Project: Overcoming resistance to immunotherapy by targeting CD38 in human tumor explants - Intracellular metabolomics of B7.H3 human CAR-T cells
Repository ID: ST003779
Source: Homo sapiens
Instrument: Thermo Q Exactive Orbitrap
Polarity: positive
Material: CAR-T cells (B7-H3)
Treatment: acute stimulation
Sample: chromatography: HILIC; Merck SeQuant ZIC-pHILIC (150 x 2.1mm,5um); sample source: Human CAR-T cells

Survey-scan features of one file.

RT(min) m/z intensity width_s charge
4.20 257.077 1.1e8 32 1
4.20 284.061 5.1e6 29 -
4.24 73.076 6.2e6 5 -
4.24 137.082 3.6e6 5 -
4.24 85.076 3.4e6 5 -
4.27 144.085 5.8e6 6 -
4.27 120.066 5.7e6 13 -
4.27 368.136 5.3e6 14 1
4.29 157.097 3.7e7 25 1
4.31 112.040 4.6e6 7 -
4.33 130.050 7.2e6 14 1
4.37 186.076 3.9e6 13 1
4.39 73.076 1.6e7 8 1
4.39 112.087 1.5e7 5 -
4.39 98.071 1.2e7 5 -
4.39 101.071 9.3e6 5 -
4.39 97.076 7.5e6 5 -
4.39 140.082 6.8e6 5 -
4.39 112.040 6.5e6 13 1
4.39 85.076 6.4e6 5 -
4.39 122.071 5.0e6 5 -
4.39 136.087 3.9e6 10 -
4.39 103.087 3.7e6 5 -
4.39 163.098 2.7e6 5 -
4.43 143.082 1.3e8 17 1
4.43 136.062 1.5e7 14 -
4.43 125.071 1.1e7 34 1
4.43 155.082 5.0e6 16 1
4.47 137.082 7.1e6 5 -
4.47 110.071 5.3e6 5 -
4.47 151.098 5.0e6 5 -
4.47 130.159 3.8e6 12 -
4.47 179.093 3.5e6 5 -
4.47 193.109 3.2e6 6 -
4.47 170.093 2.8e6 5 -
4.47 206.103 2.7e6 5 -
4.47 220.118 2.7e6 35 -
4.47 152.082 2.7e6 9 -
4.47 149.082 2.6e6 6 -
4.51 124.087 1.4e7 13 1
4.51 353.117 4.0e6 57 1
4.52 218.139 2.2e7 21 -
4.52 210.134 2.0e7 17 1
4.52 204.087 6.0e6 17 1
4.52 298.104 3.1e6 44 1
4.54 141.066 2.9e6 14 1
4.56 117.085 5.4e7 6 -
4.56 214.071 5.6e6 17 1
4.56 173.092 2.8e6 17 -
4.60 85.076 5.6e6 5 -
4.62 114.066 4.9e7 15 1
4.62 201.087 4.7e6 21 1
4.62 83.061 4.5e6 38 -
4.64 73.076 6.4e6 7 -
4.64 198.088 3.4e6 38 -
4.66 212.103 1.0e7 16 1
4.66 129.066 6.5e6 14 1
4.66 118.089 3.0e6 15 1
4.68 289.056 1.1e8 21 1
4.68 311.038 1.1e7 17 -
4.68 215.103 9.2e6 19 1
4.68 128.034 4.0e6 12 1
4.68 278.087 3.8e6 15 1
4.76 130.159 3.8e6 37 -
4.81 111.081 3.9e6 7 -
4.81 278.114 3.0e6 21 1
4.85 248.151 3.7e6 17 1
4.87 166.087 3.3e7 16 1
4.87 464.162 9.9e6 16 1
4.89 120.081 2.3e7 16 1
4.89 128.102 6.4e6 15 -
4.89 250.092 4.8e6 23 1
4.89 173.045 4.7e6 24 -
4.89 155.034 3.9e6 23 1
4.91 176.114 1.5e8 16 -
4.91 129.105 8.4e7 16 -
4.91 175.111 1.1e7 16 -
4.91 230.114 8.2e6 19 1
4.97 157.061 2.4e7 36 1
5.01 73.076 1.1e7 5 -
5.01 98.072 8.1e6 5 -
5.01 137.082 4.6e6 5 -
5.01 101.071 4.5e6 5 -
5.01 140.082 4.4e6 5 -
5.01 97.076 4.0e6 5 -
5.01 151.098 3.1e6 5 -
5.01 85.076 2.8e6 9 -
5.03 129.066 4.6e6 16 1
5.05 124.087 1.4e7 6 -
5.09 242.114 3.0e6 24 -
5.11 231.098 8.8e7 20 1
5.11 187.108 4.4e7 14 1
5.11 113.071 5.3e6 19 1
5.14 171.077 2.9e6 31 -
5.16 204.087 3.8e6 21 1
5.16 273.119 3.8e6 16 1
5.18 158.118 6.8e7 15 1
5.18 140.107 1.1e7 14 1
5.18 104.071 8.9e6 43 -
5.18 111.081 7.3e6 16 1
5.18 83.061 5.7e6 56 1
5.18 118.086 5.1e6 52 -
5.20 120.066 1.0e7 58 1
5.20 291.119 7.5e6 19 1
5.22 148.061 5.5e7 59 1
5.24 185.092 4.1e7 20 1
5.24 137.046 1.8e7 14 -
5.24 124.063 3.0e6 20 1
5.28 73.076 6.8e6 6 -
5.28 101.071 3.3e6 10 -
5.30 137.071 1.8e7 19 1
5.30 202.071 1.7e7 19 1
5.32 130.159 4.8e6 15 -
5.36 155.082 1.5e7 17 1
5.36 73.076 7.3e6 7 -
5.36 154.098 5.8e6 20 -
5.36 137.082 3.6e6 10 -
5.38 111.055 3.9e6 8 -
5.40 173.092 2.8e8 16 1
5.43 86.097 9.6e6 7 -
5.45 133.105 2.8e6 7 1
5.47 111.055 3.8e6 10 1
5.49 85.076 2.8e6 5 -
5.53 139.119 7.5e7 16 1
5.53 132.102 5.1e7 17 1
5.53 92.110 1.3e7 16 -
5.53 138.116 3.1e6 13 -
5.55 118.086 5.0e6 22 -
5.57 73.076 3.2e6 23 -
5.61 153.066 4.3e6 22 1
5.63 230.114 1.1e7 17 1
5.63 85.076 3.8e6 5 -
5.63 98.071 2.6e6 22 -
5.65 130.159 3.8e6 5 -
5.74 204.123 1.9e8 19 1
5.80 144.102 9.6e6 20 1
5.80 130.159 4.2e6 9 -
5.84 215.067 5.5e6 50 -
5.96 139.119 6.8e7 20 1
5.96 92.110 1.5e7 19 -
5.96 86.097 1.3e7 8 1
5.96 83.061 3.5e6 6 -
5.96 133.106 3.3e6 19 -
5.96 118.082 3.0e6 7 -
6.04 118.086 4.0e8 16 1
6.04 137.046 4.1e6 20 -
6.07 118.082 2.8e6 15 -
6.11 148.061 8.1e6 13 -
6.15 133.072 8.5e6 14 -
6.17 155.054 1.8e7 14 1
6.21 150.059 9.6e6 7 -
6.25 173.056 1.1e7 15 1
6.25 120.066 3.5e6 12 -
6.25 102.055 2.8e6 7 -
6.27 188.071 5.5e6 19 1
6.27 205.097 4.2e6 18 1
6.31 83.061 3.4e6 92 -
6.31 133.032 3.4e6 11 1
6.31 155.069 3.0e6 20 -
6.33 203.103 1.1e8 15 1
6.33 156.072 6.7e7 20 -
6.33 150.059 1.3e7 12 1
6.33 102.055 3.6e6 5 -
6.33 109.064 3.5e6 20 -
6.33 130.159 3.4e6 12 -
6.35 138.049 2.3e7 20 -
6.39 158.068 3.0e6 20 -
6.41 167.082 1.2e7 19 1
6.41 184.108 8.9e6 25 -
6.41 137.071 3.1e6 53 1
6.45 125.071 1.4e7 26 -
6.45 142.098 1.0e7 21 1
6.45 172.108 8.1e6 18 1
6.45 102.055 5.1e6 25 1
6.45 120.066 4.3e6 25 -
6.46 146.118 1.2e7 11 1
6.58 159.077 5.7e6 14 1
6.60 90.055 3.1e6 28 -
6.62 141.066 7.1e6 14 -
6.66 166.108 6.5e6 14 1
6.66 119.082 3.5e6 31 1
6.78 166.098 1.1e7 18 1
6.78 214.119 4.3e6 18 1
6.78 248.151 3.0e6 18 1
6.80 227.087 5.5e6 14 1
6.98 173.056 9.8e6 11 1
6.98 195.038 7.1e6 11 1
7.05 245.077 9.6e7 9 1
7.05 155.082 7.8e6 16 1
7.05 287.088 3.0e6 15 1
7.07 201.087 1.2e7 9 1
7.07 214.083 3.6e6 6 1
7.07 340.114 3.4e6 8 1
7.07 199.072 2.8e6 7 -
7.09 256.093 7.1e7 7 1
7.09 257.077 2.6e7 7 1
7.09 139.050 2.1e7 7 1
7.09 230.114 9.0e6 7 1
7.09 127.050 6.4e6 7 1
7.09 190.108 6.4e6 8 1
